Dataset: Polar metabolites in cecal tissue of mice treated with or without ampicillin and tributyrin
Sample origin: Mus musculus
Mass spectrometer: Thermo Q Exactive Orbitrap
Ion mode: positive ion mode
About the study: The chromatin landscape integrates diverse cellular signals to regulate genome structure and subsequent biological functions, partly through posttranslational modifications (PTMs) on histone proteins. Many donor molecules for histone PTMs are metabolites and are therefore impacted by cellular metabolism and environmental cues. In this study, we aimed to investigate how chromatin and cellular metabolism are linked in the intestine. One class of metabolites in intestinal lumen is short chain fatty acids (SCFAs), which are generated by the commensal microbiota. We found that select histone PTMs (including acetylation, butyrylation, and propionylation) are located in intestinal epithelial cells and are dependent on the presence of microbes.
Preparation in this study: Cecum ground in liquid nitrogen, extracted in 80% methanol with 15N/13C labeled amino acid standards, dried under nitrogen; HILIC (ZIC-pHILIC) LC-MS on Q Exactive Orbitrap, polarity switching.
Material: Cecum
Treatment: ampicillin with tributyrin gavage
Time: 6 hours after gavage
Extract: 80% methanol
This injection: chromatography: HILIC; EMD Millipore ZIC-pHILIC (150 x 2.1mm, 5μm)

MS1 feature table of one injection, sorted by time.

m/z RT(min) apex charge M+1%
200.092 7.22 8.5e4 - -
452.312 7.23 3.9e5 1 27
461.181 7.23 2.8e5 1 20
543.187 7.23 1.4e5 1 19
644.313 7.23 1.2e5 1 40
261.090 7.25 1.5e5 - -
57.034 7.25 1.2e5 - -
180.102 7.25 1.1e5 - -
61.029 7.25 8.0e4 - -
191.111 7.25 8.0e4 - -
72.974 7.28 4.6e5 - -
85.028 7.28 1.3e5 - -
655.330 7.29 1.1e5 1 37
351.017 7.31 2.8e5 - -
100.039 7.31 2.2e5 - -
460.276 7.32 4.6e5 1 23
463.161 7.32 2.4e5 1 20
611.266 7.32 1.4e5 1 33
112.050 7.34 5.3e5 - -
381.163 7.34 2.5e5 - -
220.108 7.34 1.7e5 - -
89.079 7.34 1.5e5 - -
372.170 7.34 8.1e4 - -
503.118 7.35 5.5e5 1 25
669.356 7.35 1.7e5 1 35
699.226 7.35 1.3e5 1 42
258.108 7.38 4.9e5 - -
110.060 7.38 2.8e5 - -
350.117 7.38 1.7e5 - -
114.105 7.38 1.3e5 - -
176.050 7.38 1.2e5 - -
140.082 7.38 8.4e4 - -
371.167 7.41 5.6e5 - -
72.975 7.41 4.7e5 - -
228.122 7.41 3.2e5 - -
368.137 7.41 2.4e5 - -
114.026 7.41 1.5e5 - -
309.122 7.41 1.4e5 - -
231.134 7.41 1.0e5 - -
180.138 7.41 8.9e4 - -
163.133 7.44 2.6e5 - -
136.048 7.44 1.7e5 - -
155.093 7.44 1.2e5 - -
86.071 7.44 1.2e5 - -
597.287 7.44 4.6e5 1 32
464.283 7.44 1.9e5 1 32
515.286 7.44 1.2e5 - -
325.154 7.47 2.9e5 - -
112.039 7.47 2.1e5 - -
196.064 7.47 1.8e5 - -
186.076 7.47 1.1e5 - -
352.197 7.47 1.1e5 - -
247.107 7.47 1.0e5 - -
307.143 7.47 9.8e4 - -
507.113 7.47 3.7e5 1 24
370.172 7.50 3.1e5 1 11
202.107 7.50 1.9e5 - -
196.097 7.50 9.0e4 - -
632.172 7.50 4.3e5 1 32
143.081 7.53 4.5e5 - -
193.088 7.53 8.5e4 - -
114.026 7.53 8.2e4 - -
546.193 7.54 1.5e5 1 25
145.133 7.56 2.3e5 - -
152.047 7.56 2.2e5 - -
83.085 7.56 9.7e4 - -
176.092 7.56 9.0e4 - -
154.097 7.56 8.7e4 - -
240.090 7.56 8.3e4 - -
541.095 7.57 1.2e5 1 25
460.250 7.57 9.7e4 - -
119.089 7.59 2.2e5 - -
400.269 7.59 2.0e5 1 27
267.174 7.59 1.8e5 - -
210.114 7.59 1.6e5 - -
231.170 7.59 1.1e5 - -
126.022 7.59 7.8e4 - -
478.221 7.60 7.7e5 1 26
556.281 7.60 2.3e5 1 27
468.307 7.60 1.3e5 - -
450.296 7.60 1.0e5 - -
557.069 7.60 8.7e4 1 27
461.144 7.60 8.4e4 1 35
777.391 7.60 8.2e4 1 53
181.053 7.62 2.8e5 - -
83.085 7.62 1.8e5 - -
211.144 7.62 1.8e5 - -
168.065 7.62 1.0e5 - -
411.216 7.62 8.0e4 - -
740.221 7.63 3.5e5 1 35
461.196 7.63 1.4e5 - -
146.117 7.65 5.4e5 - -
433.134 7.65 3.1e5 1 21
140.037 7.65 2.4e5 - -
105.066 7.65 2.0e5 - -
55.054 7.65 1.6e5 - -
127.039 7.65 1.1e5 - -
311.160 7.65 9.7e4 - -
154.086 7.65 8.9e4 - -
654.242 7.66 2.0e5 1 27
767.396 7.66 8.0e4 1 45
433.203 7.69 1.3e5 - -
465.206 7.69 4.0e5 1 24
481.180 7.69 1.8e5 1 22
702.288 7.69 1.5e5 1 31
519.204 7.69 1.1e5 - -
754.237 7.69 8.6e4 1 55
194.085 7.72 8.0e5 - -
126.066 7.72 7.2e5 - -
144.982 7.72 4.1e5 - -
244.098 7.72 3.3e5 1 13
392.221 7.72 2.5e5 - -
146.980 7.72 1.8e5 - -
326.183 7.72 1.5e5 - -
137.081 7.72 1.2e5 - -
204.087 7.72 1.1e5 - -
410.231 7.72 8.9e4 - -
463.222 7.72 2.5e5 1 22
676.294 7.72 1.3e5 1 29
456.116 7.72 8.6e4 1 20
630.297 7.72 8.2e4 1 34
587.412 7.72 8.1e4 1 32
138.055 7.75 4.6e5 - -
150.034 7.75 4.4e5 - -
242.113 7.75 3.4e5 1 10
260.072 7.75 3.3e5 - -
314.091 7.75 3.0e5 1 10
184.118 7.75 2.6e5 - -
185.128 7.75 2.0e5 - -
254.139 7.75 1.2e5 - -
85.028 7.75 1.1e5 - -
387.181 7.75 1.0e5 - -
156.065 7.75 9.9e4 - -
138.103 7.75 7.9e4 - -
256.118 7.75 7.9e4 - -
119.070 7.75 7.7e4 - -
617.234 7.75 3.2e5 1 37
455.116 7.75 1.7e5 - -
189.123 7.78 2.9e5 - -
143.118 7.78 2.8e5 - -
169.133 7.78 1.9e5 - -
276.180 7.78 1.5e5 - -
312.191 7.78 9.5e4 - -
539.323 7.78 1.2e5 - -
624.286 7.78 1.1e5 1 33
59.060 7.81 2.8e5 - -
189.073 7.81 2.6e5 - -
247.075 7.81 1.3e5 - -
206.085 7.81 9.6e4 - -
521.159 7.82 8.6e4 1 26
226.128 7.87 4.2e5 1 9
215.139 7.87 3.7e5 1 13
166.086 7.87 1.3e5 - -
271.092 7.87 1.1e5 - -
163.096 7.87 8.1e4 - -
174.149 7.91 6.5e5 1 13
129.102 7.91 3.1e5 - -
176.128 7.91 1.2e5 - -
85.028 7.91 9.3e4 - -
746.481 7.91 9.1e4 1 41
231.084 7.94 4.7e5 1 9
173.128 7.94 4.6e5 1 10
120.102 7.94 3.4e5 - -
207.113 7.94 2.6e5 - -
247.058 7.94 1.4e5 - -
102.066 7.97 6.0e5 - -
139.098 7.97 3.4e5 - -
129.138 7.97 1.0e5 - -
365.192 7.97 8.8e4 - -
613.283 7.98 1.2e5 1 31
245.077 8.00 8.7e4 - -
569.292 8.01 5.7e5 1 27
62.037 8.03 4.3e5 - -
291.049 8.03 1.3e5 - -
505.179 8.04 8.5e4 1 21
113.034 8.07 2.3e5 - -
253.093 8.07 1.9e5 - -
275.075 8.07 1.1e5 - -
85.028 8.10 2.0e5 - -
325.139 8.10 1.5e5 - -
57.034 8.10 1.0e5 - -
480.278 8.10 1.3e5 1 28
58.065 8.13 1.5e5 - -
60.081 8.13 9.3e4 - -
695.378 8.14 5.3e5 1 38
516.299 8.14 9.3e4 1 34
462.269 8.14 9.2e4 1 32
498.289 8.14 8.8e4 1 28
84.081 8.16 7.8e5 1 7
162.112 8.16 8.3e4 - -
152.057 8.19 1.3e5 - -
124.039 8.19 1.2e5 - -
649.330 8.20 7.9e4 1 38
74.096 8.23 2.9e5 - -
226.082 8.23 2.7e5 - -
250.105 8.23 2.3e5 - -
253.118 8.23 1.5e5 - -
461.254 8.23 1.6e5 - -
90.091 8.26 6.8e5 - -
156.102 8.26 4.8e5 - -
